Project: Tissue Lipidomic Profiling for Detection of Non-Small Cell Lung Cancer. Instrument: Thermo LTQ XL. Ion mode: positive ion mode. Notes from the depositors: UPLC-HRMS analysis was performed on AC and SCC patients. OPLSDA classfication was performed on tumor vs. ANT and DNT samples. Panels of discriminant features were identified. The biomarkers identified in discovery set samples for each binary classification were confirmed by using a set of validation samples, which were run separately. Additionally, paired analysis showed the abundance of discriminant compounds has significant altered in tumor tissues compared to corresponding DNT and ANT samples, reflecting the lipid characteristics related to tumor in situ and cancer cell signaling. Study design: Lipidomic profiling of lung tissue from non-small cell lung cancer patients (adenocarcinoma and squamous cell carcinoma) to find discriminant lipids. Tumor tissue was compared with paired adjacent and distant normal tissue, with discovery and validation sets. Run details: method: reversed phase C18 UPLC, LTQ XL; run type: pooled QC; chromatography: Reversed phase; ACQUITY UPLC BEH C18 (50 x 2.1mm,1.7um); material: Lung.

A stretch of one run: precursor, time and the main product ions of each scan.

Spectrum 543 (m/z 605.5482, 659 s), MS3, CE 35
[189.3277, 303]
[189.3341, 419]
[189.3474, 461]
[189.3530, 341]
[189.3588, 387]
[189.3691, 351]
[198.1466, 989]
[200.0341, 864]
[283.7473, 999]
[429.5754, 483]

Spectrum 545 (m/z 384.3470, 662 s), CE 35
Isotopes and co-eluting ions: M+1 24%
[338.3420, 999]

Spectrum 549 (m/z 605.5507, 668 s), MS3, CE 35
[198.1507, 72]
[200.0345, 47]
[247.2421, 273]
[249.2575, 73]
[265.2527, 999]
[267.2683, 196]
[283.7478, 76]
[321.2786, 105]
[323.2943, 80]
[531.5127, 188]

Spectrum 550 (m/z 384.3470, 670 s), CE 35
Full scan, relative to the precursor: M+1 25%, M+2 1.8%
[338.3419, 999]

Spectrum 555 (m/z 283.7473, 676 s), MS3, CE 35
[72.3351, 293]
[73.0369, 284]
[108.5205, 254]
[157.4397, 247]
[198.1552, 999]
[200.0372, 801]
[219.3446, 247]
[273.5002, 411]
[276.8931, 267]
[283.7478, 891]

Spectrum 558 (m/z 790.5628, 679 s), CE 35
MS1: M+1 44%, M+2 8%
[238.8121, 226]
[279.8037, 239]
[283.7475, 999]
[300.9811, 242]
[309.1302, 221]
[318.6735, 225]
[437.8634, 264]
[458.3616, 229]
[545.3095, 236]
[627.1987, 256]

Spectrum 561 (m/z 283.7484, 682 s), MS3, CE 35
[66.1353, 355]
[70.9373, 332]
[72.3349, 271]
[88.6550, 243]
[117.9716, 241]
[127.5742, 261]
[198.1510, 783]
[200.0354, 737]
[235.8459, 261]
[283.7476, 999]

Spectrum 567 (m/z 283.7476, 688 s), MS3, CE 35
[74.9499, 249]
[79.8144, 246]
[88.9042, 266]
[133.5913, 244]
[155.9491, 262]
[198.1567, 999]
[200.0339, 675]
[241.6431, 285]
[273.4999, 310]
[283.7473, 681]

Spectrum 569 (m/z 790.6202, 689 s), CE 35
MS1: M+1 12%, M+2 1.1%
[283.7473, 999]
[283.8552, 245]
[376.1982, 269]
[391.6559, 237]
[420.8994, 266]
[441.9748, 294]
[467.1273, 263]
[679.6233, 242]
[689.3015, 240]
[777.0077, 286]

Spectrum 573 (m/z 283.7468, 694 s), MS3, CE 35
[66.1352, 270]
[70.9374, 361]
[83.3603, 260]
[117.3996, 232]
[125.8578, 220]
[198.1532, 858]
[200.0296, 241]
[200.0342, 411]
[200.0387, 355]
[283.7479, 999]

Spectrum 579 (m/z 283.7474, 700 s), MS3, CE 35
[66.1353, 368]
[70.9373, 322]
[88.9058, 273]
[90.1710, 234]
[138.9465, 242]
[179.8698, 223]
[186.2308, 225]
[198.1530, 818]
[200.0374, 595]
[283.7480, 999]

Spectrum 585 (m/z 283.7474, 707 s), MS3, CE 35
[70.9374, 383]
[71.3858, 253]
[72.3350, 307]
[88.9062, 306]
[107.8677, 250]
[198.0694, 314]
[198.1505, 858]
[200.0383, 689]
[223.1094, 264]
[283.7478, 999]
